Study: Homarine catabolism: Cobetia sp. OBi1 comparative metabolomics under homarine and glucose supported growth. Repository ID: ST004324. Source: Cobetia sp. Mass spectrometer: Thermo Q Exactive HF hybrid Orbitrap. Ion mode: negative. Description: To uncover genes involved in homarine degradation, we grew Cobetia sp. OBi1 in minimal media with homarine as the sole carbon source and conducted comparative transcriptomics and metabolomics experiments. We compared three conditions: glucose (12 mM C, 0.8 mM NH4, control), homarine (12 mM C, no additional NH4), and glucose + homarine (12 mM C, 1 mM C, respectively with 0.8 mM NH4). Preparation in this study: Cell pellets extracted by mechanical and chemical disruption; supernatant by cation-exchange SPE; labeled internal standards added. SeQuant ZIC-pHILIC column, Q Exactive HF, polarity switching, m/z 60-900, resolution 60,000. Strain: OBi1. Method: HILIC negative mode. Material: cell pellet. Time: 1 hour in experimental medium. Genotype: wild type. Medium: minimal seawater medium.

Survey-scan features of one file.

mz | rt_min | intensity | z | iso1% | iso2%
61.998 | 15.23 | 1.1e5 | - | - | -
160.948 | 15.23 | 3.9e4 | - | - | -
140.993 | 15.25 | 3.0e4 | - | - | -
178.902 | 15.26 | 3.7e4 | - | - | -
132.019 | 15.26 | 3.0e4 | - | - | -
122.035 | 15.30 | 2.5e5 | - | - | -
76.987 | 15.30 | 1.6e5 | - | - | -
76.003 | 15.30 | 1.4e5 | - | - | -
159.030 | 15.30 | 4.2e4 | - | - | -
200.057 | 15.30 | 3.8e4 | - | - | -
75.993 | 15.32 | 3.0e4 | - | - | -
274.881 | 15.32 | 2.9e4 | - | - | -
113.023 | 15.35 | 6.2e4 | - | - | -
157.011 | 15.37 | 6.8e4 | - | - | -
122.035 | 15.39 | 2.4e5 | - | - | -
202.073 | 15.39 | 7.5e4 | - | - | -
127.014 | 15.39 | 3.3e4 | - | - | -
174.961 | 15.39 | 2.9e4 | - | - | -
176.082 | 15.39 | 2.9e4 | - | - | -
225.089 | 15.41 | 5.4e4 | - | - | -
135.030 | 15.41 | 5.0e4 | - | - | -
164.065 | 15.41 | 3.6e4 | - | - | -
115.050 | 15.41 | 3.4e4 | - | - | -
118.926 | 15.42 | 7.6e4 | - | - | -
227.201 | 15.42 | 2.9e4 | - | - | -
195.905 | 15.44 | 1.7e5 | - | - | -
61.027 | 15.44 | 5.4e4 | - | - | -
601.009 | 15.44 | 5.1e4 | - | - | -
212.015 | 15.44 | 4.4e4 | - | - | -
196.903 | 15.44 | 4.3e4 | - | - | -
230.151 | 15.46 | 2.4e5 | 1 | 13 | -
289.010 | 15.48 | 6.8e4 | - | - | -
169.097 | 15.50 | 3.0e4 | - | - | -
61.001 | 15.52 | 2.5e5 | - | - | -
98.966 | 15.53 | 2.7e5 | - | - | -
134.894 | 15.53 | 1.6e5 | - | - | -
141.066 | 15.53 | 9.3e4 | - | - | -
196.062 | 15.53 | 4.8e4 | - | - | -
208.934 | 15.53 | 3.0e4 | - | - | -
523.168 | 15.57 | 4.4e4 | - | - | -
97.958 | 15.59 | 3.1e4 | - | - | -
290.894 | 15.60 | 4.7e4 | - | - | -
203.123 | 15.64 | 6.8e4 | - | - | -
286.102 | 15.70 | 3.1e4 | - | - | -
214.081 | 15.71 | 2.5e5 | - | - | -
116.024 | 15.71 | 1.5e5 | - | - | -
93.019 | 15.71 | 1.3e5 | - | - | -
89.013 | 15.71 | 1.1e5 | - | - | -
212.132 | 15.71 | 8.1e4 | - | - | -
216.089 | 15.71 | 7.7e4 | - | - | -
68.024 | 15.71 | 7.5e4 | - | - | -
112.014 | 15.71 | 6.5e4 | - | - | -
107.037 | 15.71 | 6.4e4 | - | - | -
117.045 | 15.71 | 5.2e4 | - | - | -
169.051 | 15.71 | 5.1e4 | - | - | -
147.030 | 15.71 | 4.5e4 | - | - | -
205.073 | 15.71 | 4.2e4 | - | - | -
119.035 | 15.71 | 4.0e4 | - | - | -
149.054 | 15.71 | 3.4e4 | - | - | -
143.035 | 15.71 | 3.3e4 | - | - | -
149.035 | 15.71 | 3.2e4 | - | - | -
230.105 | 15.71 | 3.1e4 | - | - | -
176.046 | 15.71 | 3.0e4 | - | - | -
115.029 | 15.71 | 2.9e4 | - | - | -
82.960 | 15.73 | 7.9e4 | - | - | -
128.009 | 15.73 | 3.3e4 | - | - | -
214.080 | 15.75 | 2.2e5 | - | - | -
224.101 | 15.75 | 9.2e4 | - | - | -
211.277 | 15.75 | 7.3e4 | - | - | -
158.071 | 15.75 | 4.1e4 | - | - | -
151.061 | 15.75 | 3.5e4 | - | - | -
180.077 | 15.75 | 2.9e4 | - | - | -
117.928 | 15.77 | 2.6e5 | - | - | -
235.121 | 15.77 | 4.1e4 | - | - | -
120.030 | 15.77 | 3.4e4 | - | - | -
94.003 | 15.78 | 6.4e4 | - | - | -
94.994 | 15.78 | 3.2e4 | - | - | -
61.027 | 15.80 | 5.9e4 | - | - | -
264.094 | 15.80 | 3.4e4 | - | - | -
258.921 | 15.82 | 6.3e4 | - | - | -
358.881 | 15.82 | 4.1e4 | - | - | -
196.928 | 15.82 | 3.4e4 | - | - | -
78.972 | 15.83 | 3.6e4 | - | - | -
76.987 | 15.85 | 1.4e5 | - | - | -
63.961 | 15.85 | 3.0e4 | - | - | -
76.003 | 15.87 | 1.3e5 | - | - | -
61.008 | 15.87 | 5.3e4 | - | - | -
320.895 | 15.87 | 4.4e4 | - | - | -
122.035 | 15.89 | 2.7e5 | - | - | -
298.914 | 15.89 | 5.9e4 | - | - | -
116.958 | 15.89 | 4.3e4 | - | - | -
215.082 | 15.89 | 3.6e4 | - | - | -
123.008 | 15.89 | 3.2e4 | - | - | -
94.040 | 15.89 | 3.2e4 | - | - | -
108.032 | 15.89 | 3.1e4 | - | - | -
107.024 | 15.91 | 2.0e5 | - | - | -
174.078 | 15.91 | 5.9e4 | - | - | -
227.051 | 15.91 | 4.6e4 | - | - | -
118.932 | 15.91 | 3.4e4 | - | - | -
157.011 | 15.92 | 8.7e4 | - | - | -
100.003 | 15.92 | 8.3e4 | - | - | -
138.940 | 15.94 | 2.9e4 | - | - | -
212.019 | 15.96 | 6.2e4 | - | - | -
139.014 | 15.96 | 3.6e4 | - | - | -
212.017 | 15.98 | 5.8e4 | - | - | -
140.993 | 15.99 | 3.3e4 | - | - | -
107.037 | 16.01 | 4.8e4 | - | - | -
158.035 | 16.01 | 3.8e4 | - | - | -
115.029 | 16.01 | 3.6e4 | - | - | -
168.077 | 16.01 | 3.1e4 | - | - | -
61.010 | 16.03 | 3.8e4 | - | - | -
156.995 | 16.03 | 3.1e4 | - | - | -
93.033 | 16.05 | 2.4e5 | - | - | -
159.011 | 16.05 | 5.9e4 | - | - | -
98.966 | 16.06 | 1.8e5 | - | - | -
336.899 | 16.06 | 6.2e4 | - | - | -
96.019 | 16.06 | 3.1e4 | - | - | -
94.994 | 16.06 | 2.9e4 | - | - | -
206.163 | 16.08 | 4.4e4 | - | - | -
162.078 | 16.10 | 4.5e4 | - | - | -
164.065 | 16.10 | 3.5e4 | - | - | -
134.046 | 16.10 | 3.3e4 | - | - | -
196.928 | 16.10 | 3.1e4 | - | - | -
61.001 | 16.12 | 2.4e5 | - | - | -
212.134 | 16.12 | 4.2e4 | - | - | -
237.089 | 16.14 | 3.8e4 | - | - | -
158.071 | 16.14 | 3.7e4 | - | - | -
180.077 | 16.14 | 3.5e4 | - | - | -
220.936 | 16.14 | 3.3e4 | - | - | -
93.045 | 16.14 | 3.3e4 | - | - | -
199.073 | 16.14 | 3.1e4 | - | - | -
211.073 | 16.14 | 2.8e4 | - | - | -
98.966 | 16.15 | 1.8e5 | - | - | -
209.009 | 16.15 | 1.5e5 | - | - | -
166.054 | 16.15 | 1.4e5 | - | - | -
165.018 | 16.15 | 7.6e4 | - | - | -
290.894 | 16.15 | 2.9e4 | - | - | -
96.976 | 16.17 | 2.9e5 | - | - | -
61.009 | 16.17 | 3.5e4 | - | - | -
177.041 | 16.19 | 3.2e4 | - | - | -
135.019 | 16.19 | 3.0e4 | - | - | -
80.024 | 16.19 | 2.9e4 | - | - | -
178.902 | 16.21 | 2.9e4 | - | - | -
155.035 | 16.22 | 4.3e4 | - | - | -
97.003 | 16.22 | 2.9e4 | - | - | -
75.993 | 16.28 | 3.4e4 | - | - | -
85.040 | 16.28 | 3.4e4 | - | - | -
166.053 | 16.29 | 1.2e5 | - | - | -
276.932 | 16.29 | 5.1e4 | - | - | -
61.036 | 16.31 | 4.8e4 | - | - | -
61.017 | 16.36 | 9.7e4 | - | - | -
320.895 | 16.36 | 3.4e4 | - | - | -
74.993 | 16.38 | 2.0e5 | - | - | -
214.081 | 16.38 | 1.4e5 | 1 | 15 | -
107.037 | 16.38 | 4.7e4 | - | - | -
61.001 | 16.40 | 2.3e5 | - | - | -
98.966 | 16.43 | 1.4e5 | - | - | -
176.082 | 16.43 | 4.4e4 | - | - | -
196.062 | 16.43 | 4.3e4 | - | - | -
115.029 | 16.43 | 4.0e4 | - | - | -
122.035 | 16.47 | 2.4e5 | - | - | -
96.976 | 16.49 | 2.7e5 | - | - | -
111.928 | 16.49 | 3.6e4 | - | - | -
157.011 | 16.50 | 9.3e4 | - | - | -
134.918 | 16.50 | 3.9e4 | - | - | -
176.046 | 16.50 | 3.1e4 | - | - | -
243.100 | 16.52 | 3.1e4 | - | - | -
158.035 | 16.52 | 2.9e4 | - | - | -
98.966 | 16.54 | 1.8e5 | - | - | -
146.045 | 16.54 | 1.6e5 | - | - | -
141.066 | 16.54 | 1.5e5 | - | - | -
98.955 | 16.54 | 1.1e5 | - | - | -
125.899 | 16.54 | 8.9e4 | - | - | -
227.202 | 16.54 | 3.1e4 | - | - | -
122.035 | 16.56 | 2.0e5 | - | - | -
61.036 | 16.56 | 3.9e4 | - | - | -
170.046 | 16.58 | 3.1e4 | - | - | -
61.998 | 16.59 | 8.2e4 | - | - | -
93.019 | 16.61 | 8.2e4 | - | - | -
68.024 | 16.61 | 6.9e4 | - | - | -
158.071 | 16.61 | 4.2e4 | - | - | -
239.105 | 16.61 | 3.7e4 | - | - | -
162.030 | 16.61 | 3.5e4 | - | - | -
119.035 | 16.61 | 3.4e4 | - | - | -
122.071 | 16.61 | 3.1e4 | - | - | -
157.011 | 16.63 | 8.3e4 | - | - | -
117.091 | 16.63 | 3.3e4 | - | - | -
129.018 | 16.63 | 3.0e4 | - | - | -
212.019 | 16.65 | 6.3e4 | - | - | -
153.030 | 16.65 | 4.6e4 | - | - | -
61.009 | 16.65 | 4.6e4 | - | - | -
172.969 | 16.66 | 2.9e4 | - | - | -
98.966 | 16.68 | 1.4e5 | - | - | -
93.019 | 16.68 | 5.4e4 | - | - | -
120.030 | 16.68 | 2.9e4 | - | - | -
198.022 | 16.70 | 2.9e4 | - | - | -
212.131 | 16.72 | 5.6e4 | - | - | -
143.070 | 16.72 | 3.9e4 | - | - | -
328.149 | 16.72 | 3.0e4 | - | - | -
214.080 | 16.73 | 2.0e5 | 1 | 13 | -
